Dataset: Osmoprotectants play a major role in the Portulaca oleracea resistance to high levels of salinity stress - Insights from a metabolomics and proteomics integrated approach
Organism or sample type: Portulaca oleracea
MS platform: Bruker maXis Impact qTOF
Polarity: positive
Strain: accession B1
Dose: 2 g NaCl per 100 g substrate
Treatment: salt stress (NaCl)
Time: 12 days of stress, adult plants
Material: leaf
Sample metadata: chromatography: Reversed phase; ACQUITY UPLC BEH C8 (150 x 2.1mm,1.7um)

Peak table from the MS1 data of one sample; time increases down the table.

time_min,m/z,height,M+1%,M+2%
9.38,874.719,1.5e3,-,-
9.38,297.879,9.6e2,-,-
9.38,739.538,8.6e2,90,-
9.39,806.585,9.9e2,-,-
9.39,871.697,8.1e2,-,-
9.40,438.380,1.0e3,-,-
9.41,344.229,1.1e3,-,-
9.42,388.255,1.1e3,-,-
9.42,371.229,8.9e2,-,-
9.42,785.656,8.9e2,-,-
9.42,433.333,8.3e2,-,-
9.43,295.299,8.1e2,-,-
9.45,359.316,8.3e2,-,-
9.47,378.901,1.0e3,-,-
9.47,360.326,8.5e2,-,-
9.47,797.915,8.3e2,-,-
9.48,453.785,8.2e2,-,-
9.48,913.666,8.1e2,-,-
9.50,424.897,1.2e3,-,-
9.50,868.123,1.1e3,-,-
9.50,464.395,1.1e3,-,-
9.51,366.419,2.0e3,-,-
9.51,777.898,8.4e2,-,-
9.52,643.567,1.2e3,-,-
9.52,313.274,8.1e2,-,-
9.52,836.275,1.0e3,-,-
9.52,433.334,8.7e2,-,-
9.52,662.149,8.2e2,-,-
9.53,649.612,1.7e3,-,-
9.53,719.855,8.9e2,-,-
9.54,463.392,1.7e3,-,-
9.54,353.268,1.0e3,-,-
9.55,398.387,2.3e3,-,-
9.55,426.440,1.7e3,-,-
9.57,766.627,8.8e2,-,-
9.57,739.205,8.4e2,116,-
9.57,517.438,1.1e3,-,-
9.57,470.333,9.4e2,-,-
9.57,444.469,9.1e2,-,-
9.57,894.314,8.4e2,-,-
9.58,700.844,8.2e2,-,-
9.59,952.357,1.0e3,-,-
9.59,777.898,8.6e2,82,-
9.59,913.667,8.2e2,-,-
9.60,903.563,1.5e3,-,-
9.60,670.541,1.4e3,-,-
9.60,501.464,1.1e3,-,-
9.62,653.563,1.5e3,64,-
9.62,430.912,1.0e3,-,-
9.62,910.547,9.9e2,-,-
9.62,816.928,8.9e2,-,-
9.63,486.306,8.1e2,-,-
9.64,889.571,1.6e3,-,-
9.65,306.894,1.0e3,-,-
9.65,1583.139,8.5e2,-,-
9.66,884.545,2.1e3,-,-
9.66,372.321,1.4e3,-,-
9.66,344.229,1.1e3,-,-
9.66,461.362,1.0e3,-,-
9.67,1013.226,9.4e2,-,-
9.67,897.144,8.7e2,-,-
9.67,810.080,8.3e2,-,-
9.67,482.406,1.2e3,-,-
9.68,377.327,9.4e2,-,-
9.69,549.407,1.1e3,-,-
9.69,780.557,9.6e2,-,-
9.69,719.856,9.5e2,-,-
9.70,588.609,1.6e3,39,-
9.70,473.829,1.0e3,-,-
9.70,904.568,9.2e2,-,-
9.71,395.367,1.2e3,-,-
9.71,894.316,9.8e2,-,-
9.72,856.682,1.9e3,65,-
9.72,315.157,9.0e2,-,-
9.72,509.848,8.9e2,-,-
9.72,406.330,8.1e2,-,-
9.73,926.514,1.1e3,-,-
9.73,758.553,8.2e2,127,-
9.74,700.844,8.8e2,-,-
9.76,874.968,8.7e2,-,-
9.77,609.538,1.1e3,-,-
9.77,1582.138,8.3e2,-,-
9.77,984.207,8.8e2,-,-
9.77,486.307,8.8e2,-,-
9.77,955.183,8.0e2,-,-
9.78,620.577,2.1e3,46,-
9.78,360.323,8.4e2,-,-
9.80,694.641,1.8e3,-,-
9.81,354.285,9.2e2,-,-
9.81,727.577,8.7e2,-,-
9.82,471.796,2.2e3,-,-
9.82,489.807,1.5e3,-,-
9.82,531.854,1.2e3,-,-
9.82,925.664,9.1e2,-,-
9.83,758.885,1.0e3,-,-
9.85,861.659,1.3e3,-,-
9.85,344.229,1.0e3,-,-
9.85,1013.225,8.7e2,-,-
9.87,896.642,9.4e2,-,-
9.87,836.272,9.8e2,-,-
9.87,816.927,9.3e2,-,-
9.88,1100.289,8.8e2,-,-
9.89,681.493,1.0e3,-,-
9.89,430.912,9.5e2,-,-
9.89,955.686,8.1e2,-,-
9.92,905.836,8.7e2,-,-
9.92,877.632,8.4e2,-,-
9.93,780.557,9.7e2,-,-
9.93,468.391,8.7e2,-,-
9.93,486.307,8.6e2,-,-
9.95,344.227,9.7e2,-,-
9.96,353.267,8.4e2,-,-
9.97,900.734,1.3e3,-,-
9.97,925.663,9.0e2,116,-
9.98,758.219,1.1e3,84,-
9.98,388.255,1.1e3,-,-
9.99,438.380,9.2e2,-,-
9.99,838.599,9.0e2,-,-
9.99,661.815,8.9e2,-,-
10.00,304.896,1.5e3,-,-
10.00,430.913,8.2e2,-,-
10.01,378.900,9.3e2,-,-
10.01,894.315,8.2e2,-,-
10.02,855.622,1.1e3,-,-
10.02,797.914,9.7e2,-,-
10.02,719.856,1.0e3,114,-
10.03,489.807,1.2e3,-,-
10.03,897.143,1.0e3,-,-
10.03,954.683,9.2e2,-,-
10.03,550.627,8.8e2,-,-
10.04,868.122,8.4e2,-,-
10.05,424.897,1.1e3,-,-
10.05,662.149,8.2e2,-,-
10.07,875.306,8.5e2,-,-
10.07,716.568,1.1e3,-,-
10.07,461.364,8.2e2,-,-
10.08,721.532,1.6e3,67,-
10.08,436.278,1.1e3,-,-
10.09,874.970,1.1e3,-,-
10.09,925.763,1.1e3,-,-
10.10,700.603,1.3e3,-,-
10.10,523.864,1.0e3,-,-
10.10,797.581,1.0e3,-,-
10.11,720.525,1.0e3,-,-
10.12,751.535,8.5e2,-,-
10.12,782.646,9.0e2,76,-
10.13,803.576,1.2e3,-,-
10.14,1003.754,1.4e3,76,-
10.14,1013.227,1.0e3,-,-
10.14,987.778,9.6e2,-,-
10.15,983.826,1.4e3,-,-
10.15,1042.247,8.3e2,-,-
10.16,491.838,1.6e3,-,-
10.16,482.405,1.0e3,-,-
10.17,489.806,9.3e2,-,-
10.17,424.897,9.3e2,-,-
10.18,982.823,1.3e3,-,-
10.18,345.135,1.0e3,-,-
10.19,887.731,1.5e3,-,-
10.19,816.929,1.0e3,-,-
10.19,925.665,8.8e2,-,-
10.20,430.913,1.0e3,-,-
10.21,436.278,1.3e3,-,-
10.21,722.520,9.3e2,-,-
10.22,886.726,2.2e3,-,-
10.22,778.569,1.0e3,-,-
10.23,924.512,8.4e2,-,-
10.24,395.367,8.3e2,-,-
10.25,904.834,1.2e3,-,-
10.26,894.316,8.0e2,-,-
10.27,1012.724,9.7e2,-,-
10.27,867.619,9.1e2,-,-
10.27,397.271,8.2e2,-,-
10.27,1129.311,8.1e2,-,-
10.28,589.533,1.4e3,-,-
10.29,751.536,9.7e2,-,-
10.29,836.274,8.1e2,-,-
10.31,605.506,2.3e3,-,-
10.31,567.550,1.7e3,-,-
10.31,353.267,9.3e2,-,-
10.32,584.577,1.6e3,-,-
10.32,315.157,8.1e2,-,-
10.34,549.539,1.7e3,57,-
10.34,606.509,8.6e2,-,-
10.35,799.638,1.0e3,-,-
10.35,300.931,8.7e2,-,-
10.36,344.228,1.2e3,-,-
10.36,954.684,9.7e2,-,-
10.36,438.379,9.5e2,-,-
10.36,313.274,8.7e2,-,-
10.36,781.058,8.3e2,-,-
10.37,482.407,9.8e2,-,-
10.37,308.194,8.8e2,-,-
10.38,728.583,9.4e2,-,-
10.38,925.663,8.2e2,-,-
10.39,868.122,1.0e3,-,-
10.39,897.144,1.0e3,-,-
10.40,433.333,9.5e2,-,-
10.40,395.369,9.3e2,-,-
10.41,1071.269,1.1e3,-,-
10.41,700.843,8.6e2,-,-
10.41,781.059,8.2e2,-,-
10.42,568.554,8.4e2,-,-
10.43,367.114,1.1e3,-,-
10.43,473.829,8.5e2,-,-
10.44,300.896,1.3e3,-,-
10.44,926.767,8.2e2,-,-
10.45,306.894,8.9e2,-,-
10.45,867.621,8.1e2,-,-
10.46,838.600,8.2e2,-,-
10.46,778.232,9.2e2,-,-
10.46,751.535,8.4e2,-,-
10.46,955.185,8.3e2,-,-
10.47,543.492,9.1e2,-,-
10.48,836.274,9.9e2,-,-
10.49,461.363,1.0e3,-,-
10.51,489.806,2.0e3,-,-
10.51,471.795,1.9e3,-,-
10.51,363.311,8.0e2,-,-
10.53,722.517,1.0e3,-,-
10.55,896.642,8.3e2,-,-
10.56,700.843,1.1e3,-,-
10.56,353.267,1.0e3,-,-
10.56,468.388,8.1e2,-,-
10.56,327.008,1.5e3,-,-
10.56,816.595,8.4e2,-,-
10.57,782.644,1.9e3,76,-
10.57,739.202,9.8e2,92,-
10.58,785.664,1.4e3,-,-
10.58,453.784,1.1e3,-,-
10.59,297.878,8.2e2,-,-
10.60,749.622,1.3e3,59,-
10.60,550.631,9.1e2,-,-
10.60,780.557,8.6e2,-,-
10.60,797.582,8.1e2,-,-
10.61,805.589,2.1e3,68,47
10.61,393.296,1.2e3,-,-
10.61,789.614,1.8e3,-,-
10.61,739.873,9.6e2,-,-
10.61,839.101,8.7e2,-,-
10.62,784.661,1.5e3,-,-
10.62,1521.974,8.2e2,-,-
10.63,809.578,1.0e3,85,-
10.64,790.618,9.6e2,-,-
10.66,925.662,9.2e2,-,-
10.66,299.258,8.8e2,-,-
10.66,1042.249,8.2e2,-,-
10.66,816.929,8.0e2,-,-
10.68,509.849,1.1e3,-,-
10.68,456.478,8.4e2,-,-
10.69,339.346,1.3e3,-,-
10.71,836.274,1.0e3,102,-
10.71,661.815,1.0e3,-,-
10.71,642.801,8.6e2,-,-
10.71,955.185,8.9e2,-,-
10.73,324.153,1.0e3,-,-
10.73,855.957,8.3e2,-,-
10.74,410.387,8.8e2,-,-
10.75,438.379,1.0e3,-,-
10.75,315.157,1.0e3,-,-
10.75,758.553,9.7e2,-,-
10.76,372.320,1.4e3,-,-
10.76,306.895,8.8e2,-,-
10.76,367.114,8.1e2,-,-
10.76,739.540,9.4e2,94,-
10.77,751.536,8.4e2,-,-
10.78,720.191,8.3e2,-,-
10.79,523.865,1.1e3,-,-
10.79,780.557,8.8e2,-,-
10.80,923.013,1.2e3,-,-
10.81,473.828,1.2e3,-,-
10.81,777.899,9.4e2,-,-
10.82,875.303,9.7e2,-,-
10.83,308.194,9.7e2,-,-
10.83,817.263,8.2e2,-,-
10.84,1521.972,9.2e2,-,-
10.84,858.696,8.5e2,-,-
10.85,809.580,9.7e2,-,-
10.85,550.630,8.4e2,-,-
10.86,681.493,9.2e2,-,-
10.87,797.582,1.1e3,-,-
10.87,430.912,1.0e3,57,-
10.87,798.250,8.0e2,-,-
10.90,461.363,1.0e3,-,-
10.91,984.207,8.6e2,-,-
10.91,832.703,1.4e3,-,-
10.91,344.229,1.2e3,-,-
10.91,398.387,1.1e3,-,-
10.91,722.515,9.6e2,-,-
10.92,854.636,1.3e3,-,-
10.92,388.255,1.2e3,-,-
10.92,397.271,8.6e2,-,-
10.93,1041.745,8.4e2,-,-
10.93,729.585,8.3e2,-,-
10.94,874.969,1.1e3,-,-
10.94,855.625,1.1e3,-,-
10.94,378.900,1.0e3,-,-
10.94,297.242,9.1e2,-,-
10.94,354.284,8.4e2,-,-
10.95,837.659,2.2e3,65,-
10.95,853.632,1.9e3,-,-
10.96,393.297,1.2e3,-,-
10.96,926.165,8.9e2,-,-
10.96,833.706,8.4e2,-,-
10.97,315.157,1.0e3,-,-
10.99,482.406,1.1e3,-,-
11.01,491.839,1.3e3,-,-
11.01,739.539,9.5e2,103,-
11.01,438.381,8.2e2,-,-
11.03,300.896,1.3e3,-,-
11.03,378.900,9.8e2,-,-
11.03,925.664,8.7e2,-,-
11.04,306.895,9.9e2,-,-
11.06,367.113,1.0e3,-,-
11.06,902.748,9.7e2,-,-
11.06,486.308,8.6e2,-,-
11.07,441.298,1.3e3,-,-
11.08,896.644,1.0e3,-,-
11.08,797.583,9.5e2,-,-
11.08,875.304,9.3e2,-,-
11.11,489.807,1.1e3,-,-
11.11,874.969,8.2e2,-,-
11.12,470.333,1.4e3,-,-
11.12,719.856,8.6e2,-,-
11.13,805.591,1.1e3,73,-
11.13,430.914,9.8e2,-,-
11.13,664.464,9.6e2,-,-
11.13,784.660,9.0e2,-,-
11.13,955.185,8.2e2,-,-
11.14,836.275,1.1e3,-,-
11.14,353.267,8.4e2,-,-
11.14,654.332,8.1e2,-,-
11.15,430.890,9.0e2,-,-
11.15,509.849,8.6e2,-,-
11.16,816.927,9.4e2,-,-
11.16,758.885,1.2e3,-,-
11.17,722.516,8.9e2,-,-
11.18,681.496,9.1e2,-,-
11.19,901.746,1.8e3,-,-
11.21,983.703,1.0e3,-,-
11.21,424.899,9.6e2,-,-
11.22,926.164,1.0e3,-,-
11.23,867.620,1.0e3,-,-
11.24,461.363,9.0e2,-,-
11.25,838.599,1.1e3,-,-
11.25,855.284,8.4e2,-,-
11.25,642.802,8.2e2,-,-
11.25,1012.724,8.2e2,-,-
11.26,728.583,1.4e3,-,-
11.26,489.808,1.5e3,-,-
11.26,468.390,8.9e2,-,-
11.28,471.795,1.9e3,-,-
11.28,297.879,9.5e2,-,-
11.28,541.495,8.8e2,-,-
11.29,836.272,1.3e3,-,-
11.29,1521.973,9.0e2,-,-
11.30,839.100,1.3e3,-,-
11.31,397.273,9.5e2,-,-
11.31,707.654,9.0e2,-,-
11.31,681.493,9.0e2,-,-
11.31,780.555,8.2e2,-,-
11.31,954.683,8.2e2,-,-
11.31,700.506,9.7e2,-,-
11.32,797.580,9.2e2,-,-
11.32,308.195,8.5e2,-,-
11.33,378.900,8.8e2,-,-
11.34,739.872,9.6e2,-,-
11.35,344.228,1.1e3,-,-
11.35,729.586,9.4e2,-,-
11.35,797.916,8.8e2,-,-
11.36,523.864,1.0e3,-,-
11.36,486.306,8.7e2,-,-
11.36,681.162,8.6e2,-,-
11.37,430.914,1.1e3,-,-
11.37,473.830,8.6e2,-,-
11.37,810.080,8.4e2,-,-
11.40,549.407,1.1e3,-,-
11.40,410.386,9.4e2,-,-
11.40,353.267,8.7e2,-,-
11.40,835.936,8.0e2,-,-
11.41,739.206,8.8e2,-,-
11.42,874.968,9.9e2,-,-
11.44,700.844,1.0e3,69,-
11.44,468.389,9.2e2,-,-
11.44,954.685,9.0e2,-,-
11.44,809.579,8.1e2,-,-
11.45,711.606,1.5e3,55,-
11.46,297.242,8.5e2,-,-
11.46,723.018,9.3e2,-,-
11.48,855.955,8.7e2,-,-
11.48,816.929,8.7e2,-,-
11.48,719.856,8.2e2,-,-
11.48,797.579,8.2e2,-,-
11.50,739.872,8.4e2,-,-
11.51,722.517,8.9e2,-,-
11.51,780.557,1.1e3,-,-
11.51,424.896,9.7e2,-,-
11.52,712.611,8.3e2,-,-
11.53,836.610,8.2e2,-,-
11.54,758.554,1.1e3,-,-
